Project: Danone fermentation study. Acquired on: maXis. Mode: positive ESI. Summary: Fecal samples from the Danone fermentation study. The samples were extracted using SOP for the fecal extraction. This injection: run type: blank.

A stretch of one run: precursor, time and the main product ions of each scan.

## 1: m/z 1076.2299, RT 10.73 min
m/z  Relative
87.0424  8
115.0751  2
203.1285  2
320.1471  2
337.0726  2
337.1085  2
371.2411  2
417.2473  2
422.4405  2
591.3758  2
649.4042  2
674.0828  2
799.1268  2
835.8956  1
844.5356  2
861.5515  2
930.5974  2
972.0099  2
1017.6099  2
1046.4836  2
1047.2166  2
1047.7107  2
1052.7064  2
1052.7867  2
1053.1603  2
1053.2401  4
1055.6901  2
1067.3191  2
1072.8654  2
1073.1560  2
1073.2524  12
1073.5587  2
1073.7465  25
1074.1561  2
1074.2439  14
1076.2268  100

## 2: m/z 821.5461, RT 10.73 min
m/z  Relative
87.0451  13
117.0908  10
200.1202  6
206.1632  6
243.1497  5
295.8597  5
353.8998  4
417.2435  5
591.3788  5
728.5098  5
760.9948  4
786.4906  5
802.8699  7
802.9054  6
803.2189  7
806.4416  6
806.5562  8
807.5550  5
818.2670  8
818.5384  5
818.5901  6
818.9139  8
819.5664  4
819.7297  6
819.8915  26
821.5515  100

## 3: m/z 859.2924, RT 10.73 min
m/z  Relative
87.0424  42
99.0802  51
157.1243  39
175.1318  37
186.1222  52
233.1741  42
247.8246  46
325.2178  36
380.2479  34
409.2685  59
438.7843  41
447.3049  54
467.3157  41
496.3298  56
505.3308  47
525.3522  41
525.8517  100
554.3804  42
559.5058  43
563.3743  56
583.8875  45
737.4908  49
821.8824  35
853.5869  40
854.5877  49
855.7339  44
856.2469  59
857.6300  50

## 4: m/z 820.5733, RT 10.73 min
m/z  Relative
203.1245  24
204.1359  30
235.1635  20
392.2737  21
438.2881  24
452.2148  20
452.2868  25
452.7779  21
568.8846  25
591.5011  20
685.4323  27
719.5170  25
744.1255  22
753.8888  26
764.8431  27
806.5519  37
816.0705  37
816.5795  33
817.0698  25
817.5485  27
817.5845  32
818.5723  59
820.5801  100

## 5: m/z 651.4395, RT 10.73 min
m/z  Relative
306.2057  3
337.1057  100
338.0634  2
338.1077  24
339.1058  6
648.1024  5
648.4495  7
648.7708  4
649.1058  3
651.4453  12

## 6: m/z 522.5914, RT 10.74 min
m/z  Relative
101.0700  4
107.9679  1
190.9037  1
206.8962  1
216.9266  3
221.1330  1
226.9574  1
239.1748  1
265.9956  1
295.0945  1
338.1049  1
370.3337  2
377.1465  1
413.2971  2
424.2393  1
454.9703  1
478.3188  1
478.9937  2
481.2923  1
512.7852  1
519.2285  1
519.2791  2
519.4981  1
519.7385  1
520.0653  1
520.2943  2
520.5129  2
520.5533  3
520.5863  4
520.6362  1
522.5961  100

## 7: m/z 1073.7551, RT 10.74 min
m/z  Relative
87.0430  27
218.9082  10
261.1686  13
339.0330  7
345.2268  7
360.2059  7
363.2877  7
365.1371  9
413.1522  11
529.4079  9
563.3586  8
631.1218  7
641.8837  12
661.4220  7
704.4617  10
750.8315  8
768.9135  7
793.5172  8
877.2982  10
904.8884  7
908.5931  7
932.6107  7
965.6917  11
989.5894  7
1047.2222  10
1052.7372  7
1053.0555  9
1053.1261  8
1053.2037  16
1053.6914  8
1054.2738  10
1069.7917  7
1070.7756  20
1071.2672  19
1073.7407  100

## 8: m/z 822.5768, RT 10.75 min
m/z  Relative
87.0431  32
203.1277  12
306.2036  15
324.7177  12
337.1004  12
354.2373  11
417.2429  17
481.2702  10
501.3172  10
628.4344  13
648.0839  12
685.4366  10
686.2241  10
686.4473  12
690.0664  10
727.7206  12
762.5245  11
765.5044  13
768.8597  11
785.5235  10
787.0502  12
801.9810  13
802.8817  14
803.5454  10
803.5969  15
806.8879  15
819.6068  11
819.8950  60
820.2294  41
820.5644  67
820.9188  12
821.0618  31
822.5668  100

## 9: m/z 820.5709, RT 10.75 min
m/z  Relative
87.0436  69
315.1986  17
337.1054  26
338.1062  18
356.2249  18
365.1372  18
365.2223  17
417.2478  23
475.2852  17
504.3228  15
685.4409  19
767.5588  20
771.4991  16
796.6327  20
802.8779  16
803.2102  16
816.0549  17
816.5639  29
817.0403  19
817.5589  18
817.7908  22
817.9213  17
818.1086  16
818.5932  43
820.5662  100

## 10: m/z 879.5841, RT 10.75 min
m/z  Relative
87.0414  18
217.1013  21
229.0761  11
507.3482  11
514.9703  16
550.4365  19
561.5173  13
660.4395  14
769.3002  13
797.5156  13
802.5668  19
821.5579  35
821.8856  26
822.5736  19
822.9182  17
827.1772  12
848.5482  13
850.0987  13
855.5919  11
859.6288  12
860.9154  16
860.9811  13
861.2524  33
861.5693  15
861.6159  18
861.9291  25
862.2889  20
864.9280  17
865.5809  11
876.2480  13
876.9489  16
877.6941  14
877.9160  13
879.5898  100

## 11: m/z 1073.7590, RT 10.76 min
m/z  Relative
81.0261  8
87.0435  23
99.0814  15
101.0923  7
102.0953  9
200.1185  14
203.1306  22
229.1399  8
262.1863  10
295.0955  9
415.2614  7
486.9378  8
591.3524  17
597.8845  8
655.9091  8
821.5261  11
823.5350  11
886.4872  7
971.3114  7
988.4957  7
1030.2280  12
1041.3538  10
1052.7177  9
1053.7410  8
1057.6935  7
1061.9398  7
1069.3066  9
1070.0771  7
1070.7697  36
1071.2769  17
1071.7963  14
1073.7523  100

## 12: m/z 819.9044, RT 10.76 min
m/z  Relative
87.0443  18
108.0901  15
157.1238  13
200.1218  14
229.1501  21
276.8412  17
531.4037  14
582.8998  13
590.7277  13
662.4889  15
780.3528  17
786.0228  27
792.2465  13
793.3732  16
795.5367  13
806.5577  28
806.8904  16
815.5458  52
816.0611  100
816.2203  16
816.5544  89
816.9506  13
817.0452  18
817.3557  15
818.2161  20
818.2602  13
819.9000  64

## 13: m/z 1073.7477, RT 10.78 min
m/z  Relative
87.0421  50
99.0820  10
175.1294  10
226.9550  9
229.1344  12
233.1717  16
275.0132  10
393.0847  11
406.9867  12
417.2428  10
427.2960  12
486.3136  9
591.3792  11
613.5150  9
617.9020  10
688.0349  9
690.9963  8
730.0001  10
739.5044  10
861.4689  11
883.5911  12
957.7416  11
972.7269  10
996.6805  9
997.6379  14
1029.3679  11
1030.1886  12
1030.2352  9
1052.7228  11
1053.2218  17
1053.7332  19
1054.2172  27
1070.4705  11
1070.7753  13
1071.2397  18
1073.7443  100

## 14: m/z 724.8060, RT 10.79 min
m/z  Relative
81.0315  6
87.0438  38
117.0908  10
175.1301  8
200.1203  6
233.1750  10
244.1709  5
276.8427  5
539.3444  6
551.3328  5
685.4383  57
686.4429  25
721.5067  11
722.1854  6
723.1597  19
724.8151  100

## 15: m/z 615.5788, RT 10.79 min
m/z  Relative
87.0453  9
149.0559  3
186.9570  4
203.1230  4
226.2796  6
238.2481  3
252.8720  4
278.1501  5
304.9849  3
337.1034  5
378.9907  5
380.1523  3
472.9352  5
476.3543  4
515.3089  4
517.3726  3
545.4589  3
548.9696  5
573.3518  5
611.8017  4
611.8810  8
612.0219  3
612.4073  19
612.7532  7
612.9229  6
613.4054  8
613.5127  4
615.5847  100

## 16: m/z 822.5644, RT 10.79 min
m/z  Relative
87.0461  11
186.1260  7
226.1279  8
229.1401  5
265.8626  6
295.8700  8
510.3322  7
589.3922  5
663.4113  6
679.4486  5
729.5411  6
760.4394  5
788.0637  7
802.9071  7
803.8901  12
806.2350  5
806.5672  7
810.7520  5
818.2474  5
819.4981  7
819.5524  5
819.8423  6
819.8962  25
819.9225  25
820.2332  38
820.5681  35
820.7015  7
820.9135  22
821.0565  19
822.5627  100

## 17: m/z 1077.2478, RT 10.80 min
m/z  Relative
87.0443  4
117.0951  3
145.0834  3
197.1215  3
198.1249  3
200.1275  4
287.1862  3
741.9779  3
809.2247  4
866.7722  3
886.6067  3
910.0339  4
914.4103  3
920.3101  3
950.0593  3
1012.4645  4
1034.9562  3
1038.7266  3
1052.7482  5
1053.2212  6
1053.7111  5
1059.1423  3
1068.5901  4
1069.1847  4
1072.3240  4
1073.2441  11
1073.5641  5
1073.7749  10
1073.9226  3
1074.2643  11
1074.7394  14
1075.2831  9
1075.5984  3
1075.7285  100
1077.2463  60

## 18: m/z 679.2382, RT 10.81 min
m/z  Relative
186.1211  3
337.1024  41
338.0998  6
365.1348  100
366.1389  21
367.1468  4
439.2099  3
573.3596  2
631.3885  3
633.3965  2
663.4517  3
675.4489  2
675.9454  3
676.5705  3
677.4113  27

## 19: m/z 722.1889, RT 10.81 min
m/z  Relative
81.0320  23
87.0431  37
101.0684  14
117.0921  22
186.1254  35
200.1321  25
203.1248  18
229.1417  29
261.1635  20
273.1895  17
325.2200  30
371.2408  13
389.2466  16
685.4377  100
686.4365  18
719.4960  39
720.4720  27

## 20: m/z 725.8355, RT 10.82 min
m/z  Relative
81.0357  3
87.0449  6
101.0695  3
117.0933  6
175.1319  6
200.1192  4
295.8555  3
325.2195  4
337.1046  5
353.8973  3
383.2637  4
685.4360  47
686.3947  5
686.4386  17
687.4451  5
706.5001  3
718.1700  3
722.5098  5
723.1647  8
723.3967  3
723.5071  12
723.6368  3
723.8411  18
724.1666  11
725.8304  100

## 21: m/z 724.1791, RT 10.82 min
m/z  Relative
87.0439  41
117.0881  33
157.1106  8
175.1329  22
200.1224  10
233.1747  19
244.1653  11
685.4377  100
686.4407  36
687.4420  15
704.4581  11
719.4890  9
721.4004  9
721.5046  24
722.4946  18
724.1856  19

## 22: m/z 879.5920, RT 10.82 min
m/z  Relative
87.0448  12
99.0788  10
101.0689  9
158.9681  10
213.1422  11
217.1012  17
229.1437  15
261.0323  10
277.0074  9
315.3314  9
337.1140  15
575.9820  9
595.9149  9
639.4691  9
726.1738  9
778.5513  9
797.5624  12
821.5448  17
822.5475  23
844.0865  16
844.5703  12
845.0918  16
855.9530  10
860.9200  25
861.2556  51
861.5866  31
861.9224  13
875.6168  12
875.7413  12
875.8011  16
876.1056  16
876.7575  11
876.9603  12
877.8887  12
877.9602  15
879.5950  100

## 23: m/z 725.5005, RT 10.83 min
m/z  Relative
81.0313  5
87.0424  10
99.0796  4
117.0900  4
158.9657  4
159.1392  3
186.1248  4
200.1196  4
215.1436  6
229.1525  3
233.1755  5
255.1507  4
267.1784  4
302.7159  3
337.1020  5
387.2496  3
685.4379  42
686.4337  17
687.4430  8
709.4663  3
721.4879  3
722.1886  4
722.5325  4
723.1649  10
723.5061  13
723.6271  3
723.8453  21
725.4936  100

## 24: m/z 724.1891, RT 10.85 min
m/z  Relative
87.0425  47
117.0904  35
133.9956  11
175.1328  17
186.1249  13
233.1732  17
244.1640  11
273.1873  28
302.2090  11
310.3133  11
313.1858  12
338.0986  14
371.2365  11
665.1311  12
685.4322  100
686.4357  43
721.4329  17
721.4841  29
721.5249  18
724.1807  50

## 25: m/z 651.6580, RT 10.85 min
m/z  Relative
337.1045  100
338.1070  21
339.1106  3
554.8682  2
648.1111  3
648.3946  3
648.4374  12
648.7816  3
649.4093  4

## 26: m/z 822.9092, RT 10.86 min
m/z  Relative
81.0309  12
87.0431  32
157.1043  12
186.0433  10
229.1090  14
262.1736  13
322.2069  14
342.2401  12
361.2115  11
421.9662  12
615.5807  32
617.6132  11
626.3941  10
699.4812  11
752.4405  11
797.8553  16
802.1143  10
803.8765  10
804.2283  17
806.5442  12
807.2150  12
818.9119  16
819.1989  12
819.5345  11
819.7454  17
819.9017  22
819.9590  17
820.1764  10
820.2232  32
820.4771  11
820.5588  72
820.9062  40
821.0353  17
821.0911  12
821.2562  27
822.9001  100

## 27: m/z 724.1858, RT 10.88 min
m/z  Relative
81.0269  22
87.0442  56
117.0923  22
175.1357  23
186.1238  30
200.1194  14
215.1485  14
233.1746  18
267.1756  19
337.1099  19
584.3923  18
685.4368  100
686.4428  77
703.4294  14
720.4774  21
721.5061  33
721.8455  17
722.5114  22
722.6062  16
724.1927  37

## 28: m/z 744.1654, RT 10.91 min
m/z  Relative
87.0434  57
106.9716  17
117.0889  30
158.9623  21
198.0826  15
200.0927  16
215.1429  16
226.9549  19
233.1730  17
258.1639  28
273.1887  20
306.2706  15
315.2014  21
355.1130  16
435.2777  28
541.9456  15
654.9515  16
685.0978  16
690.9638  16
711.3146  15
725.4896  18
725.8422  18
726.1797  16
741.2049  22
741.4872  23
741.6154  15
742.5087  97
742.5959  15
744.1672  100

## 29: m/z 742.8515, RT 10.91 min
m/z  Relative
87.0461  66
198.1199  59
287.1817  39
317.2200  35
344.2058  47
389.2513  38
468.3338  41
510.3173  40
654.4344  45
677.3789  54
677.4758  36
687.4622  35
699.4481  35
713.8380  41
724.5132  39
725.4991  42
739.4633  53
739.5299  42
739.5819  36
739.8187  60
739.8472  56
740.5133  98
740.6019  100
740.6913  51
741.1830  38
742.8469  73

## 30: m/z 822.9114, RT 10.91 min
m/z  Relative
81.0327  13
87.0453  19
117.0899  17
313.1947  15
315.2073  15
331.2244  22
413.3001  13
422.7957  14
465.0710  16
496.3333  17
592.3777  14
615.5674  28
617.5905  14
627.0347  13
670.4139  14
700.0002  14
725.3326  13
725.8527  17
738.4914  16
778.0331  14
787.5336  19
802.8987  16
803.2275  15
803.5607  21
817.0840  13
818.9156  17
819.0630  13
819.8985  20
820.1696  19
820.2312  90
820.2959  14
820.5729  100
820.9170  61
821.0465  21
821.2407  43
821.2845  22

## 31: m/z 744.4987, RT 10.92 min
m/z  Relative
87.0437  10
226.9536  7
233.1760  10
234.1337  6
337.0899  6
365.1392  10
394.7445  7
430.9070  6
452.9414  6
472.3004  8
475.2902  6
655.2032  7
680.7322  6
724.8112  6
725.4238  6
725.4916  8
725.8240  11
726.8039  6
741.4335  7
741.5364  7
741.9853  7
742.5114  23
742.8419  32
742.9913  10
744.4962  100

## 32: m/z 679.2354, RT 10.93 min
m/z  Relative
87.0452  3
226.9496  3
278.6927  3
337.1035  62
338.1113  15
339.1115  2
365.1370  100
366.1425  26
367.1380  5
631.4086  4
663.4575  3
675.9426  3
677.4106  24

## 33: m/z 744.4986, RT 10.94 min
m/z  Relative
87.0437  19
200.1246  26
203.1303  7
224.1384  6
243.9458  5
291.2185  7
306.1651  5
306.2760  5
360.9706  5
594.8664  5
675.4575  7
677.4464  6
685.4763  5
722.8579  6
724.8104  9
725.5019  16
725.8328  13
726.1621  8
741.5931  5
741.7467  5
742.5144  36
742.6328  8
742.8422  21
744.4933  100

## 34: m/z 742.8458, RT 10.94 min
m/z  Relative
87.0428  54
90.9753  29
99.0796  38
117.0909  33
226.9527  40
233.1787  45
255.1521  28
257.1626  29
287.1828  34
298.9983  25
317.2044  33
337.1047  100
366.9726  36
399.2330  27
440.9543  35
590.3408  27
696.4866  33
706.1546  26
719.4988  29
725.5200  41
739.4911  40
739.5927  55
739.8049  25
740.5965  35
742.8461  81

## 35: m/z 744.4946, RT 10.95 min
m/z  Relative
81.0352  4
87.0438  9
139.0723  3
203.1269  4
226.9483  4
255.2458  4
287.1827  4
295.8531  5
417.2405  3
430.9101  5
612.0850  3
615.5894  5
707.4469  4
725.5011  7
725.8369  4
726.1611  7
726.5156  4
728.8252  3
739.5762  4
741.4817  4
742.5038  22
742.6010  3
742.8476  14
742.9886  7
744.4927  100

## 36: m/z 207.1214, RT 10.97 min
m/z  Relative
83.0550  11
121.0728  3
124.0855  14
137.0940  3
148.0871  23
148.9781  2
149.0893  3
165.1117  65
166.0984  30
167.1042  3
190.0989  5
207.1223  100

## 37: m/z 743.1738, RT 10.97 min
m/z  Relative
87.0434  100
88.0454  25
175.1312  28
200.1230  42
233.1713  35
287.6874  28
317.2101  57
337.1147  42
345.7272  31
395.2816  21
545.3588  28
649.4166  32
703.7381  31
707.4385  22
725.4348  22
739.5023  34
739.7526  42
741.4948  29
741.6334  22
743.1681  69

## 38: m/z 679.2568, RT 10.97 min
m/z  Relative
226.9492  3
337.1025  46
338.1045  10
365.1330  100
366.1380  21
551.3301  2
612.4097  3
663.4162  2
663.4498  2
675.9618  4
676.4537  3
677.4058  18

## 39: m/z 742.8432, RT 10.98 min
m/z  Relative
87.0437  53
115.0788  19
198.1225  22
200.1245  23
226.9481  28
229.1437  21
230.1464  20
233.1792  20
271.1488  24
295.8611  22
334.8992  19
337.1028  36
371.2434  21
422.7607  18
452.2901  20
609.5244  19
725.8397  27
729.1503  35
739.5209  20
739.5909  24
740.5098  26
740.6058  33
742.8527  100

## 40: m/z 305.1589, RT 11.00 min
m/z  Relative
80.9450  3
91.0516  4
113.0587  2
116.0439  4
138.0638  4
140.1318  3
145.0277  3
164.9344  3
171.1528  3
211.0892  3
212.2375  6
236.9908  3
265.1528  3
303.0211  2
303.0590  2
303.1327  4
303.1810  2
303.2184  2
305.1568  100
